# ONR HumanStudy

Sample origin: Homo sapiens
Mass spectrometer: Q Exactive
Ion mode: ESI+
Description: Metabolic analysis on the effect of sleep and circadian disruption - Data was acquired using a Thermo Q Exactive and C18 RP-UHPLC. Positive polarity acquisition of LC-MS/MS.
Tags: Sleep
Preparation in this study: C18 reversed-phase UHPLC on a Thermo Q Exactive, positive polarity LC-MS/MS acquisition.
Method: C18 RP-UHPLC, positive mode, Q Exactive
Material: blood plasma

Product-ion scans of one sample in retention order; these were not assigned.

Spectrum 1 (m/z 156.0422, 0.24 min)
++++ [above 70% of base peak]: 156.0419. ++ [10-30%]: 74.0965, 130.0629. + [below 10%]: 75.0998, 96.9216, 96.9685, 98.9188, 110.0712, 112.0522, 131.0663.

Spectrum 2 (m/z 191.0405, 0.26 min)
++++ [above 70% of base peak]: 191.0403. ++ [10-30%]: 134.0189, 135.0029, 173.0297. + [below 10%]: 62.9820, 80.9478, 82.9450, 83.0223, 84.0816, 85.0844, 122.9245, 124.9241, 128.0211, 131.0912, 132.9873, 147.0545, 174.0139, 174.0335.

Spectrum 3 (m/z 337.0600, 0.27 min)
++++ [above 70% of base peak]: 96.9217, 337.0609. +++ [30-70%]: 80.9479, 82.9449, 140.0682. ++ [10-30%]: 90.9765, 98.9188, 132.0032, 135.0028, 150.9766, 162.0499, 162.1122, 203.0770, 204.0242, 279.0553. + [below 10%]: 62.9820, 104.1068, 104.9922, 112.8954, 134.0188, 138.0526, 146.0185, 160.0343, 164.0292, 164.9303, 175.0453, 178.0086, 203.0534, 217.0553, 219.0832, 221.0182, 221.0871, 233.0506, 234.9811, 247.0661, 280.0907.

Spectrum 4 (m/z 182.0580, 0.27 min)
++++ [above 70% of base peak]: 182.0577. ++ [10-30%]: 125.0209. + [below 10%]: 72.0810, 100.1119, 140.0682.

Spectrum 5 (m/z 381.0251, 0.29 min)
++++ [above 70% of base peak]: 203.0526, 381.0252. +++ [30-70%]: 80.9479, 199.9906. ++ [10-30%]: 62.9820, 82.9449, 164.9298, 207.0141, 255.0322, 323.0194, 337.0349. + [below 10%]: 96.9218, 112.8956, 114.8930, 132.0032, 135.0029, 138.9064, 150.9768, 162.0499, 171.9955, 191.0402, 196.8640, 198.8618, 200.9936, 204.0243, 206.8941, 207.0502, 226.0061, 228.0211, 269.0475, 295.0243, 309.0399, 324.0232, 324.1024, 335.0181, 353.0308.

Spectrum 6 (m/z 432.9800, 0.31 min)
++++ [above 70% of base peak]: 396.9989. ++ [10-30%]: 337.0609, 398.0020. + [below 10%]: 80.9487, 96.9218, 112.8955, 135.0029, 140.0684, 194.0220, 204.0276, 215.9643, 226.0448, 242.0183, 269.0479, 315.0813, 359.0444, 375.0229, 398.9986.

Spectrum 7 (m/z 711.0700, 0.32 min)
++++ [above 70% of base peak]: 315.0787, 375.0154. +++ [30-70%]: 337.0612, 353.0352. ++ [10-30%]: 112.8956, 316.0875, 359.0437, 376.0177, 418.9824. + [below 10%]: 114.8931, 203.0559, 203.0796, 204.0271, 220.0008, 226.0482, 279.0579, 285.0240, 303.0356, 331.0544, 338.0658, 354.0399, 377.0209, 397.0031, 403.0135, 711.0681.

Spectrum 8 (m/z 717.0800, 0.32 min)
++++ [above 70% of base peak]: 315.0790, 381.0254. +++ [30-70%]: 359.0431. ++ [10-30%]: 112.8959, 199.9907, 269.0475, 337.0670, 375.0157, 382.0294, 403.0070. + [below 10%]: 62.9825, 114.8937, 132.0043, 138.0542, 176.0677, 191.0408, 203.0560, 203.0797, 204.0270, 226.0459, 234.9835, 250.9583, 255.0361, 279.0591, 287.0619, 301.0377, 316.0852, 323.0250, 331.0593, 353.0415, 360.0529, 404.0154, 418.9834, 717.0771.

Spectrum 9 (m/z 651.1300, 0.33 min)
++++ [above 70% of base peak]: 315.0788. +++ [30-70%]: 359.0432. ++ [10-30%]: 316.0821. + [below 10%]: 182.0422, 199.9907, 204.0242, 269.0476, 287.0581, 301.0370, 360.0465.

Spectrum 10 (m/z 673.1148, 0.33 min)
++++ [above 70% of base peak]: 337.0611. +++ [30-70%]: 315.0786, 381.0252. ++ [10-30%]: 199.9906, 204.0242, 338.0644. + [below 10%]: 132.0031, 138.0526, 182.0421, 203.0768, 221.0869, 247.0653, 255.0322, 279.0550, 316.0821, 316.1350, 359.0423, 382.0284, 673.1166.

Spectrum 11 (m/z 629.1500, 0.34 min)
++++ [above 70% of base peak]: 337.0609. ++ [10-30%]: 315.0786, 338.0641. + [below 10%]: 203.0767, 204.0242, 247.0660, 279.0553.

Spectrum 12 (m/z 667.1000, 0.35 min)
++++ [above 70% of base peak]: 375.0149. +++ [30-70%]: 315.0788. ++ [10-30%]: 331.0531, 376.0178. + [below 10%]: 176.0659, 316.0820, 337.0622, 353.0346, 377.0171.

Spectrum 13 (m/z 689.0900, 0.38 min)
++++ [above 70% of base peak]: 315.0786, 353.0349. +++ [30-70%]: 396.9966. ++ [10-30%]: 337.0663, 354.0390. + [below 10%]: 112.8963, 176.0679, 316.0874, 316.1382, 331.0551, 355.0392, 389.9809, 398.0112, 689.0947.

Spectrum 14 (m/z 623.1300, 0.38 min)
++++ [above 70% of base peak]: 331.0441. +++ [30-70%]: 287.0541. ++ [10-30%]: 225.0543, 243.0646, 305.0644, 332.0477. + [below 10%]: 199.0781, 261.0754, 269.0438, 288.0621, 306.0724, 315.0840, 349.0549.

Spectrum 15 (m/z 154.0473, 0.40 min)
++++ [above 70% of base peak]: 110.0712. +++ [30-70%]: 154.0492. + [below 10%]: 83.0491, 83.0603, 92.0492, 95.0603, 108.0443, 109.1010, 113.9635, 121.0394, 126.0549, 128.0706, 130.0168, 131.0106, 136.0483.

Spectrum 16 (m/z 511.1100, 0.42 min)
++++ [above 70% of base peak]: 331.0437. +++ [30-70%]: 287.0539. ++ [10-30%]: 70.0659, 96.9225, 127.0882, 225.0581, 243.0646, 269.0480, 305.0700, 332.0489, 337.0667, 381.0296. + [below 10%]: 108.8904, 127.0793, 155.0825, 187.1099, 217.0887, 218.0122, 261.0782, 288.0591, 349.0600, 357.1812.

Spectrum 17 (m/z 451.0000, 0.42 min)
++++ [above 70% of base peak]: 353.0270. +++ [30-70%]: 315.0782. ++ [10-30%]: 173.0456. + [below 10%]: 74.1062, 96.9227, 112.8969, 281.0426, 309.0400, 309.1825, 354.0320, 412.9767.

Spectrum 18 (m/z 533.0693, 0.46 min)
++++ [above 70% of base peak]: 324.0006, 369.1118. +++ [30-70%]: 222.0435, 240.0542, 264.9873. ++ [10-30%]: 178.0537, 210.0498, 239.0117, 251.9838, 325.0031, 367.9915, 369.0002, 370.1224. + [below 10%]: 56.9656, 158.9601, 166.0874, 180.9060, 195.9691, 196.0668, 196.9772, 204.0367, 207.9928, 222.9569, 223.0486, 226.0261, 236.9724, 238.0034, 248.0789, 265.9932, 280.0136, 281.9932, 282.9999, 351.1057, 353.0331, 359.0474, 387.1261.

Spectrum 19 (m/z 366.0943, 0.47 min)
++++ [above 70% of base peak]: 366.0944. +++ [30-70%]: 264.9875. ++ [10-30%]: 188.0726, 230.0807, 239.0089, 324.0002. + [below 10%]: 120.0806, 144.0826, 151.0737, 156.0824, 158.9608, 161.0200, 166.0880, 170.0606, 178.9662, 181.9518, 184.0784, 196.9773, 202.0889, 203.0554, 207.9922, 210.0507, 221.0004, 222.0461, 222.9567, 229.0968, 236.9726, 238.0035, 247.1110, 251.9834, 254.0845, 280.0150, 281.9916, 283.0025, 332.1153, 350.1267.

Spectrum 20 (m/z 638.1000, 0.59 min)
++++ [above 70% of base peak]: 160.0601. +++ [30-70%]: 132.0657, 293.0970. + [below 10%]: 74.0929, 80.9978, 85.0880, 102.0912, 123.0759, 302.2002, 306.1330, 337.9008, 548.9910, 589.8420.

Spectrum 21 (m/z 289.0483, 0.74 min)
++++ [above 70% of base peak]: 261.0540. +++ [30-70%]: 279.0642. ++ [10-30%]: 192.0331, 217.0647, 262.0575. + [below 10%]: 56.9652, 84.9597, 174.0225, 206.0487, 215.0487, 218.0711, 222.0472, 233.0597, 235.0748, 243.0434, 261.0157, 261.0281, 279.0361, 280.0674, 284.0747.

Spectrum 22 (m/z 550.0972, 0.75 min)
++++ [above 70% of base peak]: 188.0706. +++ [30-70%]: 205.0971. ++ [10-30%]: 146.0600, 189.0740. + [below 10%]: 112.0994, 144.0824, 188.0479, 206.1034, 249.0632, 302.0181, 303.0264, 346.0095, 347.0225.

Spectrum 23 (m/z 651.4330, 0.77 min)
++++ [above 70% of base peak]: 261.0541, 447.1333. +++ [30-70%]: 279.0690. ++ [10-30%]: 188.0719, 262.0598, 430.1142, 448.1432. + [below 10%]: 50.0591, 71.0837, 84.0867, 259.8321, 315.0845, 402.1153, 431.7767, 452.7157, 591.3246.

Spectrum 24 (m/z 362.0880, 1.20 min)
++++ [above 70% of base peak]: 251.0923, 269.1028. +++ [30-70%]: 339.0724. ++ [10-30%]: 57.0706, 149.0254, 209.9541, 270.1103, 340.0809. + [below 10%]: 252.0991, 292.1841, 321.0655, 357.0853.

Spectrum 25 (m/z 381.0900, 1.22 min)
++++ [above 70% of base peak]: 251.0928, 269.1030, 339.0718. ++ [10-30%]: 252.0992. + [below 10%]: 51.9644, 146.0641, 316.2273, 340.0804, 357.0895.

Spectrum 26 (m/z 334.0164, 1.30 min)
++++ [above 70% of base peak]: 224.0228, 287.9839. +++ [30-70%]: 305.9938. ++ [10-30%]: 178.0171, 180.0335, 196.0288, 198.0436, 206.0157, 242.0334, 288.9926. + [below 10%]: 56.9656, 147.0891, 160.0083, 181.0379, 207.0180, 208.0302, 225.0294, 232.0116, 269.9772, 289.9867, 311.0046.

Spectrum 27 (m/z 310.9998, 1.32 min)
++++ [above 70% of base peak]: 224.0228, 287.9839. ++ [10-30%]: 178.0176, 180.0332, 196.0282, 198.0467, 206.0125, 221.1648, 242.0333, 266.1860, 305.9943. + [below 10%]: 56.9654, 110.0722, 156.0774, 181.0382, 207.0177, 225.0301, 248.1784, 269.9774, 288.9910, 294.1817, 307.0009, 311.0030.

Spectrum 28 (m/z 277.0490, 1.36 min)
++++ [above 70% of base peak]: 213.9226, 254.0331. +++ [30-70%]: 210.0437, 231.9331, 236.0227. ++ [10-30%]: 105.0345, 124.0882, 183.9149, 192.0334, 204.0435, 228.0549, 236.9424, 254.9098, 255.0398. + [below 10%]: 55.9351, 56.9655, 91.0551, 105.0708, 108.0450, 118.0660, 149.0242, 156.0126, 169.9345, 182.0131, 191.0866, 201.9249, 203.9408, 211.0496, 214.9247, 233.1342, 234.9548, 237.0285, 254.0085, 259.0409, 272.0473, 272.9242.

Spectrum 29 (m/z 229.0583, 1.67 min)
++++ [above 70% of base peak]: 181.0971, 229.0581. ++ [10-30%]: 182.1008, 211.1258. + [below 10%]: 70.0657, 125.0717, 128.9520, 146.9624, 163.9421, 184.0399, 203.0460, 212.1321.

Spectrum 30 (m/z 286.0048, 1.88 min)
++++ [above 70% of base peak]: 199.0278, 262.9889. +++ [30-70%]: 181.0170, 280.9994. ++ [10-30%]: 217.0381, 244.9787. + [below 10%]: 163.0085, 182.0236, 183.0336, 184.0043, 200.0311, 201.0433, 262.9625, 263.9920, 264.9873, 282.0077.
